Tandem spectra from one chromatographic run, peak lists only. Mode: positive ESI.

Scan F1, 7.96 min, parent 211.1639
95.0486(188);
95.0832(188);
96.0449(129);
98.0585(999);
105.0695(256);
107.0484(153);
107.0844(227);
111.0425(584);
113.0580(484);
121.0645(140);
127.0733(378);
135.1162(172);
138.1269(360);
139.0749(190);
154.0735(153);
155.1565(140);
183.1508(267);
195.1370(608)

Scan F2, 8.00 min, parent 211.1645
95.0478(128);
97.0278(127);
97.0634(249);
98.0591(404);
107.0848(374);
109.0643(112);
111.0434(999);
113.0581(564);
114.0912(146);
121.0643(250);
125.0587(144);
127.0746(98);
138.1263(168);
139.0748(132);
154.0733(127);
195.1384(734);
196.1419(206);
209.1539(162)

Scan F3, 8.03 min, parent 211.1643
95.0482(113);
95.0849(100);
97.0638(153);
98.0589(159);
107.0848(221);
109.0633(82);
111.0434(857);
111.0796(90);
113.0587(302);
121.0642(129);
125.0594(250);
127.0749(111);
135.1163(101);
137.0961(100);
169.1218(74);
195.1381(999);
196.1405(168);
209.1539(211)

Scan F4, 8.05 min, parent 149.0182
100.9425(110);
101.0057(209);
102.0441(145);
103.0521(999);
105.0321(168);
106.0709(163);
107.0488(511);
116.0486(163);
118.0595(116);
119.0740(134);
120.0449(128);
121.0376(389);
128.0148(128);
128.0480(174);
131.0490(494);
132.0660(110);
134.9208(145);
135.0332(116)

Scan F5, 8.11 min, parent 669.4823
102.0662(643);
117.0894(114);
124.0798(532);
133.0852(999);
144.0761(155);
146.0929(285);
155.0983(140);
166.0897(150);
168.1064(76);
177.1122(300);
185.1653(124);
188.1022(69);
199.1805(88);
213.1599(225);
221.1385(105);
227.1754(156);
326.2440(108);
669.4900(164)

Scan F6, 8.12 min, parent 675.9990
99.0792(57);
102.0661(707);
111.0711(66);
115.0746(59);
117.0904(107);
124.0797(507);
131.0691(70);
133.0853(999);
134.0879(78);
144.0764(186);
146.0929(245);
155.0991(105);
166.0897(189);
168.1064(124);
177.1118(356);
188.1035(95);
210.1159(91);
221.1384(130)

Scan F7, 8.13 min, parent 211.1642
95.0477(259);
95.0843(307);
97.0272(249);
97.0635(136);
99.0426(683);
107.0848(210);
109.1000(190);
111.0429(999);
113.0589(615);
121.0639(129);
123.0795(148);
125.0592(291);
127.0742(214);
137.0950(183);
139.0749(231);
195.1378(678);
196.1412(128);
209.1546(233)

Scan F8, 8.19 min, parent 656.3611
102.0663(616);
111.0717(57);
117.0900(134);
124.0798(571);
131.0690(82);
133.0854(999);
134.0888(67);
144.0763(204);
146.0927(285);
155.0979(117);
166.0898(130);
168.1075(74);
177.1120(379);
188.1023(70);
190.1207(46);
210.1156(52);
221.1382(69);
363.1700(164)

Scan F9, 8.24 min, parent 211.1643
95.0479(127);
95.0843(237);
97.0273(207);
99.0428(999);
100.0462(54);
105.0689(63);
107.0845(58);
109.0637(72);
109.1002(79);
111.0431(313);
113.0586(203);
123.0794(224);
125.0589(134);
126.0659(59);
127.0741(100);
137.0958(68);
139.0748(99);
209.1536(50)

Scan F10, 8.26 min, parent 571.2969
102.0665(449);
111.0724(30);
117.0904(34);
124.0801(275);
133.0855(498);
144.0762(114);
146.0928(136);
155.0983(65);
166.0909(73);
168.1078(54);
177.1120(205);
188.1036(37);
211.1690(83);
221.1387(40);
295.1301(34);
297.1459(999);
298.1498(203);
315.1579(39)

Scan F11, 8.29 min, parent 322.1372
98.9831(338);
116.9644(507);
118.9836(492);
118.9999(353);
120.0784(492);
121.0852(469);
129.0703(353);
132.0136(377);
134.9581(423);
134.9792(999);
145.0963(353);
150.9496(307);
195.1738(400);
211.1678(484);
245.1521(338);
261.1794(353);
289.2236(330);
322.1403(400)

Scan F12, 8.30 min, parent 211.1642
95.0480(151);
95.0844(230);
97.0272(203);
97.0634(57);
99.0429(999);
107.0482(59);
107.0844(66);
109.0634(75);
109.1000(74);
111.0429(346);
113.0587(214);
123.0795(228);
125.0590(120);
126.0664(69);
127.0751(93);
139.0744(102);
195.1374(59);
209.1536(58)

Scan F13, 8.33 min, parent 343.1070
98.9821(166);
104.0480(196);
116.0155(999);
134.9539(205);
144.0099(272);
154.0067(163);
155.0838(287);
159.0802(214);
162.0229(223);
165.0695(238);
182.0953(260);
239.0522(208);
240.0837(211);
240.2354(247);
241.2363(229);
298.2161(386);
299.2220(208);
343.1092(199)

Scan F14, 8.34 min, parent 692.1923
99.0790(70);
102.0663(592);
117.0898(140);
124.0800(512);
131.0695(82);
133.0853(999);
144.0762(231);
146.0931(323);
155.0985(136);
166.0898(189);
168.1072(88);
177.1123(457);
188.1028(148);
190.1206(76);
199.1250(58);
210.1160(70);
211.1694(85);
221.1385(104)

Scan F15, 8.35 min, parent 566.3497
102.0664(781);
117.0896(105);
124.0798(699);
131.0703(67);
133.0852(999);
134.0891(51);
144.0762(175);
146.0931(264);
155.0986(161);
166.0897(154);
168.1070(143);
177.1125(397);
188.1030(98);
190.1207(56);
199.1249(50);
221.1387(102);
232.1298(55);
356.2541(133)

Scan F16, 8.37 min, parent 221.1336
95.0477(374);
103.0055(251);
108.0184(251);
109.0621(167);
111.0424(217);
115.0531(340);
116.9688(187);
121.0280(157);
134.9558(241);
137.0628(295);
149.0226(463);
151.0375(256);
167.0129(167);
178.1324(167);
189.0706(266);
190.0784(207);
191.0856(999);
192.0894(561)

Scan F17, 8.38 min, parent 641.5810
99.0789(67);
102.0663(706);
111.0718(54);
117.0901(91);
124.0796(559);
133.0853(999);
134.0885(61);
144.0762(194);
146.0930(259);
155.0984(133);
166.0898(141);
168.1069(91);
177.1122(387);
188.1033(98);
190.1195(51);
199.1250(50);
210.1160(62);
221.1379(87)

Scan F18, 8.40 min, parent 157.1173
98.0598(109);
102.0455(152);
107.9610(152);
115.0539(266);
115.9792(125);
116.9745(201);
117.0676(119);
127.0508(109);
128.0613(999);
129.0687(174);
134.1080(109);
140.9957(136);
145.9503(125);
146.0686(114);
153.0689(239);
154.0788(223);
155.0587(293);
155.0863(277)

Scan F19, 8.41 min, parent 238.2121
95.0844(22);
96.0799(21);
105.0692(19);
107.0474(30);
110.0590(85);
111.0675(25);
112.0735(24);
115.0531(36);
126.0900(20);
138.0910(48);
152.1067(42);
196.1679(60);
202.0802(23);
208.1707(27);
222.1853(184);
223.1879(26);
236.1998(23);
238.2160(999)

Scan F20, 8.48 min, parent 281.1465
105.0319(62);
115.0540(61);
117.0695(39);
155.0588(59);
159.0810(35);
190.0780(70);
191.0848(480);
192.0931(880);
193.0993(125);
202.0773(191);
203.0859(205);
204.0921(111);
205.1005(189);
219.0829(69);
220.0888(999);
221.0904(195);
235.1111(100);
255.0658(40)

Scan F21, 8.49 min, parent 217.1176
95.0485(264);
97.0636(136);
105.0691(278);
111.0429(635);
115.0539(418);
117.0682(999);
118.0722(108);
128.0642(328);
129.0694(391);
130.0715(118);
131.0843(682);
141.0711(136);
153.0712(133);
155.0841(793);
159.0812(610);
166.0741(140);
191.0855(269);
217.1214(721)

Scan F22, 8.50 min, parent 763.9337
99.0786(79);
102.0665(151);
115.0745(58);
117.0906(110);
124.0800(178);
133.0854(430);
144.0763(150);
146.0933(102);
166.0898(70);
168.1067(58);
177.1121(200);
188.1025(61);
221.1374(62);
259.1692(999);
260.1722(158);
760.1887(79);
760.4365(96);
763.9328(57)

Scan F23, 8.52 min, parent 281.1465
103.0530(55);
105.0325(57);
115.0529(93);
129.0701(45);
178.0771(39);
190.0773(109);
191.0855(524);
192.0929(806);
193.0983(122);
202.0777(235);
203.0853(332);
204.0926(124);
205.0989(89);
206.1029(63);
219.0786(64);
220.0883(999);
221.0923(88);
235.1132(54)

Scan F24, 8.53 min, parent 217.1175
95.0479(490);
103.0535(184);
105.0698(454);
107.0468(175);
111.0429(888);
115.0536(579);
116.0602(166);
117.0695(999);
128.0613(166);
129.0697(660);
130.0724(213);
131.0850(824);
132.0894(168);
141.0684(236);
155.0848(818);
159.0799(754);
191.0864(377);
214.2523(506)

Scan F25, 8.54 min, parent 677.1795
99.0791(131);
102.0662(289);
117.0900(152);
124.0799(319);
133.0851(794);
144.0765(149);
146.0934(238);
155.0985(217);
157.1222(118);
166.0901(187);
168.1068(153);
177.1120(490);
199.1251(119);
221.1388(187);
259.1694(999);
260.1726(166);
265.1643(112);
677.1867(197)

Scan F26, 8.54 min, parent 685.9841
99.0795(152);
102.0662(218);
117.0897(184);
124.0798(332);
133.0851(838);
144.0772(117);
146.0930(224);
155.0983(195);
166.0900(161);
168.1068(166);
177.1120(442);
188.1028(145);
199.1253(124);
221.1378(239);
259.1689(999);
260.1721(183);
265.1635(118);
685.9911(130)

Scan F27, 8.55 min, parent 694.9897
99.0796(149);
102.0665(240);
117.0900(155);
124.0799(296);
133.0852(746);
144.0764(91);
146.0930(248);
155.0974(118);
157.1220(129);
166.0900(115);
168.1071(104);
177.1119(409);
199.1247(100);
210.1152(98);
221.1380(151);
243.1515(119);
259.1692(999);
260.1727(160)

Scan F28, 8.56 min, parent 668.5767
99.0793(138);
102.0665(269);
117.0901(142);
124.0797(267);
133.0851(744);
144.0765(143);
146.0933(229);
155.0989(201);
166.0905(111);
168.1068(125);
177.1118(458);
199.1258(151);
221.1382(248);
259.1693(999);
260.1724(198);
278.1428(111);
407.2249(205);
407.7251(111)

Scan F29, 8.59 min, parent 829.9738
99.0788(89);
102.0658(186);
117.0907(118);
124.0798(221);
133.0847(419);
134.0891(62);
144.0757(118);
146.0933(100);
155.0998(61);
157.1212(70);
166.0902(109);
168.1071(67);
177.1123(264);
188.1033(86);
210.1149(75);
221.1380(78);
259.1693(999);
260.1720(182)

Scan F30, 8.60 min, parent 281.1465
107.0487(59);
115.0532(91);
129.0691(66);
142.0401(117);
178.0789(52);
191.0845(573);
192.0934(762);
193.0968(119);
194.1010(50);
202.0794(184);
203.0849(336);
204.0929(82);
205.1006(134);
219.0807(143);
220.0878(999);
221.0910(128);
235.1117(67);
278.1436(78)

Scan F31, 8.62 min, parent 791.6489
99.0793(105);
102.0662(135);
117.0902(118);
124.0797(174);
133.0851(484);
144.0757(89);
146.0936(102);
155.0981(84);
157.1222(87);
166.0894(74);
168.1074(72);
177.1116(300);
199.1248(92);
210.1160(75);
221.1379(181);
259.1689(999);
260.1729(176);
265.1640(95)

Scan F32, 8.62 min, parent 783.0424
99.0802(53);
102.0664(148);
117.0896(59);
124.0803(194);
131.0699(55);
133.0851(453);
144.0771(97);
146.0931(113);
155.0983(48);
157.1227(45);
166.0898(91);
168.1065(44);
177.1115(177);
188.1023(74);
221.1378(77);
259.1693(999);
260.1731(147);
780.4547(48)

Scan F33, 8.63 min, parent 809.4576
99.0794(109);
102.0662(114);
117.0899(155);
124.0802(134);
133.0850(515);
144.0754(125);
146.0933(96);
155.0980(105);
157.1214(102);
168.1065(115);
177.1115(267);
188.1033(79);
210.1145(78);
221.1378(151);
259.1690(999);
260.1731(148);
265.1648(87);
809.4637(66)

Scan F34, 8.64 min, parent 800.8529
99.0791(71);
102.0660(215);
113.0588(61);
117.0900(129);
124.0796(188);
131.0715(60);
133.0855(470);
144.0764(94);
146.0928(156);
155.0980(84);
157.1210(62);
166.0896(104);
177.1122(208);
188.1020(60);
210.1159(69);
221.1386(82);
259.1690(999);
260.1720(185)

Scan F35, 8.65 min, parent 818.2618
102.0666(186);
115.0746(49);
117.0901(115);
124.0797(230);
133.0849(555);
134.0885(53);
144.0756(143);
146.0934(165);
157.1209(68);
166.0901(64);
168.1065(87);
177.1113(258);
188.1022(108);
201.1117(69);
210.1156(50);
221.1378(79);
259.1690(999);
260.1729(120)

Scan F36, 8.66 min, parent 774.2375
99.0790(94);
102.0657(287);
115.0737(51);
117.0912(102);
124.0797(177);
133.0851(488);
144.0755(120);
146.0928(127);
155.0990(90);
157.1207(42);
166.0903(93);
168.1071(45);
177.1122(190);
188.1042(43);
221.1154(43);
221.1398(60);
259.1693(999);
260.1727(115)

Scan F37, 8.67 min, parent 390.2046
129.0691(34);
131.0847(23);
133.0317(124);
152.1089(21);
159.0802(57);
160.0826(27);
242.1546(23);
254.1551(49);
258.1842(65);
259.1710(45);
296.2003(47);
302.1539(20);
342.2078(42);
344.2033(112);
345.2063(31);
348.1630(103);
388.1929(66);
390.2095(999)

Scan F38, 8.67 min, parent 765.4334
99.0790(109);
102.0659(345);
115.0730(64);
117.0895(179);
124.0793(246);
133.0851(832);
144.0765(177);
146.0936(181);
155.0975(68);
166.0901(161);
168.1060(93);
177.1116(255);
188.1021(61);
190.1205(80);
210.1148(66);
221.1383(150);
259.1697(999);
260.1713(239)

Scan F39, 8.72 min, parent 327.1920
115.0543(159);
121.1001(194);
123.0118(169);
127.0043(204);
129.0695(199);
131.0848(224);
162.0148(169);
194.1758(189);
217.1239(184);
243.0586(209);
255.0694(224);
257.1021(149);
259.1709(273);
265.1012(149);
288.1653(154);
299.0664(149);
324.2076(149);
327.1964(999)

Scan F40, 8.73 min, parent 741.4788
99.0801(141);
102.0665(361);
117.0901(254);
124.0795(347);
131.0705(93);
133.0850(994);
144.0767(110);
146.0925(279);
155.0997(122);
157.1225(101);
166.0914(129);
168.1054(154);
177.1119(296);
188.1042(95);
227.1743(86);
259.1694(999);
260.1726(200);
741.4835(902)

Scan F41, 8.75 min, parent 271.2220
95.0848(469);
105.0676(999);
107.0086(238);
111.0771(326);
115.0528(299);
117.0688(408);
121.1006(367);
155.0827(326);
163.1133(306);
165.0699(333);
167.0861(313);
180.0999(245);
209.0747(292);
229.1098(353);
230.1198(353);
237.1872(313);
252.1984(374);
269.2021(238)

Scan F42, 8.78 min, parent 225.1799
95.0477(167);
95.0844(371);
97.0272(186);
97.0636(125);
99.0428(940);
105.0690(88);
107.0842(242);
109.0637(108);
109.0999(162);
111.0431(999);
113.0586(482);
123.0797(175);
125.0587(212);
127.0746(137);
137.0955(116);
139.0752(214);
209.1532(626);
223.1689(145)

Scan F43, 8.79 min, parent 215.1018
103.0531(364);
105.0688(999);
106.0717(97);
107.0481(670);
109.0631(103);
115.0532(110);
119.0484(95);
123.0434(101);
128.0615(92);
135.0437(328);
137.0589(394);
151.0529(93);
152.0616(383);
165.0699(440);
166.0763(136);
167.0849(177);
176.0619(127);
177.0695(90)

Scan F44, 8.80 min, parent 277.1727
105.0322(148);
105.0684(65);
115.0527(112);
127.0551(65);
155.0628(75);
178.0774(68);
190.0774(160);
191.0858(291);
192.0931(999);
193.0992(92);
202.0763(143);
203.0849(394);
203.9911(84);
204.0938(291);
205.1007(137);
220.0882(846);
231.0816(75);
235.1125(68)

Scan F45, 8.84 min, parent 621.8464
102.0660(414);
117.0903(162);
124.0800(450);
133.0851(999);
146.0938(257);
155.0994(203);
168.1073(228);
177.1118(540);
190.1203(131);
199.1236(180);
243.1517(122);
259.1687(228);
618.2037(145);
619.3502(183);
619.5186(179);
619.6831(302);
619.8533(144);
621.8503(123)

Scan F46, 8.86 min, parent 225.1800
95.0478(161);
95.0843(416);
97.0272(171);
97.0637(168);
99.0429(803);
105.0690(103);
107.0844(225);
109.0638(123);
109.1003(142);
111.0431(999);
113.0588(405);
123.0796(201);
125.0588(271);
127.0747(159);
139.0746(198);
209.1535(792);
210.1568(110);
223.1693(194)

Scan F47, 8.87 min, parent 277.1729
105.0689(126);
115.0544(116);
117.0689(131);
128.0624(81);
129.0692(309);
130.0731(80);
131.0850(179);
159.0814(134);
190.0777(107);
191.0858(495);
192.0928(693);
202.0766(236);
203.0859(199);
219.0813(103);
220.0881(999);
273.1845(541);
274.1886(340);
277.1764(932)

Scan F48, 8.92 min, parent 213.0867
95.0491(246);
98.0583(720);
99.0432(377);
103.0533(323);
105.0693(999);
107.0479(471);
111.0429(815);
115.0535(946);
117.0678(352);
128.0608(479);
129.0690(537);
131.0855(946);
154.0752(418);
155.0857(422);
159.0811(282);
165.0675(377);
211.1443(303);
211.1691(483)

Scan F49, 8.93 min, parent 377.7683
110.0961(517);
114.0907(327);
125.0070(159);
142.0846(340);
154.1576(155);
158.1005(220);
169.1352(211);
172.9503(168);
213.1561(254);
217.1223(241);
220.0890(181);
223.1786(280);
235.9673(155);
259.1709(194);
260.1083(241);
302.1730(181);
353.7715(999);
354.2729(267)

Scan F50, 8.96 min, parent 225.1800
95.0481(65);
95.0843(171);
97.0272(85);
97.0634(144);
99.0429(117);
107.0480(67);
107.0847(183);
109.1000(83);
111.0430(999);
113.0588(349);
121.0641(65);
125.0588(179);
127.0747(79);
139.0750(65);
183.1380(92);
209.1533(932);
210.1565(142);
223.1691(163)

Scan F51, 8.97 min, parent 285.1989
107.0840(90);
109.0991(102);
136.9313(108);
142.0391(85);
190.0759(82);
191.0842(342);
192.0917(582);
193.0975(237);
194.1019(88);
202.0781(191);
203.0852(102);
204.0901(140);
205.0989(65);
206.1041(98);
211.1431(92);
220.0878(279);
221.0923(280);
285.2023(999)

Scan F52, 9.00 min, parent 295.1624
95.0849(237);
97.0623(421);
107.0844(483);
115.0536(294);
119.0703(251);
121.0995(265);
125.0593(635);
131.0840(251);
135.0815(383);
136.9309(298);
138.9640(208);
167.1064(204);
195.1391(999);
220.0853(213);
221.0984(265);
225.1858(208);
251.1996(952);
279.1936(753)

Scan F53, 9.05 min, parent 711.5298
100.1111(129);
102.0662(281);
117.0900(125);
124.0801(266);
133.0854(554);
144.0762(144);
146.0933(134);
166.0899(142);
177.1123(219);
199.1802(483);
227.1753(999);
228.1781(118);
241.1906(171);
259.1692(212);
259.2013(255);
340.2594(403);
453.3428(152);
711.5353(504)

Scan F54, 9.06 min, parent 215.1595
97.0252(223);
98.0597(229);
101.0015(235);
105.0666(385);
111.0436(205);
115.0535(999);
117.0678(559);
121.1009(253);
125.0575(259);
126.0661(217);
128.0601(277);
129.0695(415);
131.0847(782);
155.0837(397);
159.0811(301);
166.0735(301);
189.0720(217);
191.0840(409)

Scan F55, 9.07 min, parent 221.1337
95.0479(59);
95.0841(165);
97.0638(154);
105.0689(78);
107.0481(79);
107.0845(162);
109.0640(59);
109.1004(61);
111.0431(940);
113.0586(401);
121.0635(72);
121.0997(47);
125.0591(167);
127.0740(74);
135.0801(54);
139.0741(59);
183.1376(83);
209.1532(999)

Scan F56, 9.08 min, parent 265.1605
97.0277(83);
98.9742(109);
105.0686(108);
106.0708(108);
117.0678(81);
118.0740(112);
119.0832(105);
135.0795(149);
144.0868(86);
159.0784(78);
161.0889(121);
183.1389(83);
192.0904(82);
218.1273(87);
219.1288(276);
245.1452(158);
261.1755(999);
262.1781(164)

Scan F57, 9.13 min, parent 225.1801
95.0842(163);
97.0273(77);
97.0637(141);
107.0846(191);
109.0636(70);
109.1004(68);
111.0430(952);
112.0467(60);
113.0587(359);
121.0637(75);
121.1000(59);
125.0591(174);
127.0744(64);
139.0751(63);
183.1380(92);
209.1533(999);
210.1567(139);
223.1687(163)

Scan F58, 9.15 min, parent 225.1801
95.0481(58);
95.0844(152);
97.0272(78);
97.0636(132);
105.0689(59);
107.0844(190);
109.0998(65);
111.0430(995);
112.0468(71);
113.0587(326);
121.0640(77);
125.0590(170);
127.0746(58);
139.0750(55);
183.1376(86);
209.1534(999);
210.1567(139);
223.1691(174)

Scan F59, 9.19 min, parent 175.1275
98.0173(240);
101.0022(999);
105.0696(152);
106.9985(183);
115.0114(177);
117.0667(468);
123.0806(171);
128.1023(171);
128.9144(171);
129.0639(228);
133.0632(139);
136.0842(164);
143.0712(126);
144.0768(126);
147.0736(209);
150.1111(158);
157.0668(133);
163.0275(190)

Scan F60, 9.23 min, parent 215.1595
103.0539(589);
105.0441(236);
105.0689(999);
107.0484(343);
107.0590(304);
115.0535(536);
117.0682(319);
131.0841(376);
135.0430(439);
137.0584(290);
142.0400(314);
150.0794(232);
152.0625(198);
154.0728(270);
159.0818(198);
165.0683(280);
191.0877(483);
202.0771(227)

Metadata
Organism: Photorhabdus or Xenorhabdus
MS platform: impact
Preparation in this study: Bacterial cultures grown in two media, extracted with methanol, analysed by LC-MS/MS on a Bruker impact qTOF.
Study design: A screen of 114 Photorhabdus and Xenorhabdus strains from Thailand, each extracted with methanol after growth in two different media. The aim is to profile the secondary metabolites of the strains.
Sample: extract: methanol; method: Bruker impact qTOF LC-MS/MS; material: bacterial culture extract
Dataset: PhotoXeno Thai screen
Repository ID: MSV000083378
